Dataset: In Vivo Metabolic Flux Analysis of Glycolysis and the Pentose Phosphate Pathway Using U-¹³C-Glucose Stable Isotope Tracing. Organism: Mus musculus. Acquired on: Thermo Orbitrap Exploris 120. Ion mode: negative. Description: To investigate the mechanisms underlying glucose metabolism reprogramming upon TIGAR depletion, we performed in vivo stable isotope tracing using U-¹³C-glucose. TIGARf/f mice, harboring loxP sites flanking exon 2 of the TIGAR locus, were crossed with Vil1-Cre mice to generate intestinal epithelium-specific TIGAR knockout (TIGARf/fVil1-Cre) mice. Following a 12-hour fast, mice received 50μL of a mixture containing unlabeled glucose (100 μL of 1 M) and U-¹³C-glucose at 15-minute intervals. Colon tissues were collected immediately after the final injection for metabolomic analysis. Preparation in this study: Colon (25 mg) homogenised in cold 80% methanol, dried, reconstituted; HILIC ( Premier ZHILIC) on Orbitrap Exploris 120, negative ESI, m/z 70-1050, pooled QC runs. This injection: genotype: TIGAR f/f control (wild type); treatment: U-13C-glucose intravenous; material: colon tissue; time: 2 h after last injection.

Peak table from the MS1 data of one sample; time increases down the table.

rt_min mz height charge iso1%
0.53 565.362 1.2e6 1 28
0.53 612.261 1.1e6 - -
0.53 628.198 9.6e5 1 40
0.53 883.534 9.5e5 - -
0.53 606.378 8.3e5 1 35
0.53 533.289 8.0e5 1 39
0.53 583.198 7.2e5 1 35
0.53 135.895 5.8e5 - -
0.53 730.308 3.1e5 - -
0.53 132.900 3.0e5 - -
0.54 509.289 2.3e6 1 34
0.54 857.518 1.9e6 - -
0.54 213.150 1.9e6 1 14
0.54 531.273 1.5e6 1 28
0.54 835.533 9.1e5 1 38
0.54 833.518 6.4e5 - -
0.54 557.289 6.1e5 - -
0.54 566.383 6.0e5 - -
0.54 297.134 5.9e5 - -
0.54 409.236 5.8e5 - -
0.54 563.347 5.5e5 1 30
0.54 530.302 4.2e5 - -
0.54 786.529 3.8e5 - -
0.54 807.502 2.5e5 1 71
0.54 568.362 2.3e6 1 30
0.54 507.273 2.1e6 1 27
0.54 486.283 1.5e6 1 29
0.54 859.534 1.3e6 1 49
0.54 511.304 7.3e5 1 26
0.54 275.023 7.1e5 - -
0.54 277.123 6.4e5 - -
0.54 481.257 6.0e5 1 48
0.54 556.327 5.0e5 - -
0.54 566.346 4.7e5 - -
0.54 534.357 4.5e5 - -
0.54 731.307 3.1e5 - -
0.54 469.257 3.0e5 - -
0.54 559.304 3.0e5 - -
0.54 636.349 2.9e5 - -
0.54 488.315 2.6e5 - -
0.54 497.289 2.6e5 - -
0.54 512.298 2.5e5 - -
0.54 561.331 2.4e5 - -
0.55 506.325 2.4e6 1 32
0.55 562.224 1.9e6 1 36
0.55 540.367 1.1e6 1 26
0.55 129.019 6.4e5 - -
0.55 532.341 4.6e5 1 41
0.55 99.009 4.6e5 - -
0.55 613.263 4.4e5 - -
0.55 526.295 4.0e5 - -
0.55 489.293 3.8e5 - -
0.55 1049.678 3.7e5 - -
0.55 449.291 3.3e5 - -
0.55 360.149 2.6e5 - -
0.55 293.016 2.6e5 - -
0.55 138.587 2.5e5 - -
0.55 530.326 2.5e5 - -
0.55 524.278 2.1e6 1 25
0.55 504.310 1.9e6 1 24
0.55 253.145 1.9e6 - -
0.55 460.283 1.5e6 1 28
0.55 360.196 9.4e5 - -
0.55 975.642 7.0e5 1 60
0.55 202.054 6.8e5 - -
0.55 233.097 6.8e5 - -
0.55 600.203 5.9e5 1 24
0.55 335.223 5.7e5 - -
0.55 564.240 5.0e5 - -
0.55 285.207 4.6e5 - -
0.55 931.615 4.3e5 - -
0.55 369.214 4.3e5 - -
0.55 1001.657 4.2e5 - -
0.55 957.631 3.1e5 1 58
0.55 494.325 3.0e5 - -
0.55 270.208 3.0e5 - -
0.55 598.372 2.9e5 - -
0.55 79.957 2.7e5 - -
0.55 237.150 2.4e5 - -
0.56 93.035 2.2e6 - -
0.56 471.312 1.4e6 1 42
0.56 233.118 1.1e6 - -
0.56 502.294 1.1e6 1 31
0.56 466.294 1.0e6 1 34
0.56 165.092 9.6e5 - -
0.56 301.123 9.0e5 - -
0.56 274.112 8.0e5 - -
0.56 973.626 6.9e5 1 54
0.56 450.207 6.4e5 - -
0.56 201.113 5.9e5 - -
0.56 450.299 4.5e5 - -
0.56 199.134 4.3e5 - -
0.56 125.097 4.2e5 - -
0.56 947.610 4.1e5 1 74
0.56 185.118 3.9e5 - -
0.56 453.158 3.7e5 - -
0.56 287.223 3.2e5 - -
0.56 317.212 3.2e5 - -
0.56 466.330 3.2e5 - -
0.56 260.096 2.9e5 - -
0.56 788.508 2.7e5 - -
0.56 560.208 2.6e5 - -
0.56 552.204 2.3e6 1 25
0.56 451.143 2.1e6 1 32
0.56 221.082 2.0e6 - -
0.56 168.989 1.3e6 - -
0.56 329.233 1.0e6 1 19
0.56 438.299 9.3e5 1 20
0.56 203.082 7.4e5 - -
0.56 271.207 6.6e5 - -
0.56 455.288 6.3e5 - -
0.56 177.092 6.0e5 - -
0.56 570.341 5.8e5 1 24
0.56 192.070 4.8e5 - -
0.56 349.238 4.7e5 1 30
0.56 189.129 4.1e5 - -
0.56 576.203 3.9e5 - -
0.56 381.265 3.4e5 - -
0.56 492.310 3.2e5 - -
0.56 832.534 3.2e5 - -
0.56 124.999 3.0e5 - -
0.56 830.519 3.0e5 - -
0.56 489.322 2.7e5 - -
0.56 804.503 2.6e5 - -
0.56 323.060 2.3e5 - -
0.57 886.618 2.0e6 1 54
0.57 134.047 1.9e6 - -
0.57 296.082 9.4e5 - -
0.57 369.228 8.5e5 1 21
0.57 329.190 5.9e5 - -
0.57 422.268 5.4e5 - -
0.57 914.649 4.1e5 - -
0.57 551.255 3.8e5 - -
0.57 434.268 3.7e5 - -
0.57 550.188 3.3e5 - -
0.57 576.330 2.9e5 - -
0.57 408.252 2.7e5 - -
0.57 496.304 2.6e5 - -
0.57 912.633 2.5e5 - -
0.57 491.211 1.7e6 1 31
0.57 383.244 1.4e6 1 20
0.57 783.578 1.0e6 1 58
0.57 405.264 9.5e5 1 19
0.57 427.262 6.1e5 - -
0.57 498.289 5.6e5 1 20
0.57 80.965 5.5e5 - -
0.57 331.249 4.2e5 - -
0.57 327.218 3.1e5 - -
0.57 438.263 2.7e5 - -
0.57 451.307 3.7e5 1 36
0.57 465.286 3.6e5 - -
0.57 353.034 3.2e5 - -
0.58 117.929 1.3e6 - -
0.58 168.989 1.2e6 - -
0.58 204.124 5.4e5 - -
0.58 508.224 2.5e5 - -
0.58 112.986 8.6e5 - -
0.59 134.895 2.4e6 - -
0.59 201.025 6.5e5 - -
0.59 191.984 3.7e5 - -
0.59 109.029 4.8e5 - -
0.60 242.176 2.3e6 1 14
0.62 125.036 3.1e5 - -
0.64 118.927 5.5e5 - -
0.65 112.052 8.1e5 - -
0.66 234.976 1.9e6 - -
0.66 194.906 7.2e5 - -
0.66 469.153 2.4e5 1 33
0.67 89.024 4.4e5 - -
0.71 168.989 1.2e6 - -
0.71 247.028 3.4e5 - -
0.71 241.083 1.1e6 - -
0.71 194.906 8.7e5 - -
0.72 135.895 3.8e5 - -
0.73 173.987 2.4e5 - -
0.74 160.936 7.5e5 - -
0.74 118.927 4.7e5 - -
0.75 194.906 1.1e6 - -
0.75 112.052 6.9e5 - -
0.75 171.103 2.6e5 - -
0.76 168.989 1.1e6 - -
0.76 137.024 3.1e5 - -
0.77 161.914 4.8e5 - -
0.78 271.940 2.9e5 - -
0.79 229.930 3.5e5 - -
0.80 129.056 7.7e5 - -
0.80 201.025 5.5e5 - -
0.81 201.025 5.2e5 - -
0.82 182.046 7.4e5 1 10
0.82 118.927 5.9e5 - -
0.82 160.936 7.1e5 - -
0.82 114.949 4.6e5 - -
0.83 114.934 1.1e6 - -
0.83 129.056 7.1e5 - -
0.83 188.002 5.8e5 - -
0.83 606.353 8.8e5 1 38
0.83 210.945 8.3e5 1 9
0.83 227.959 4.5e5 1 15
0.83 114.030 4.0e5 - -
0.83 293.180 3.4e5 1 17
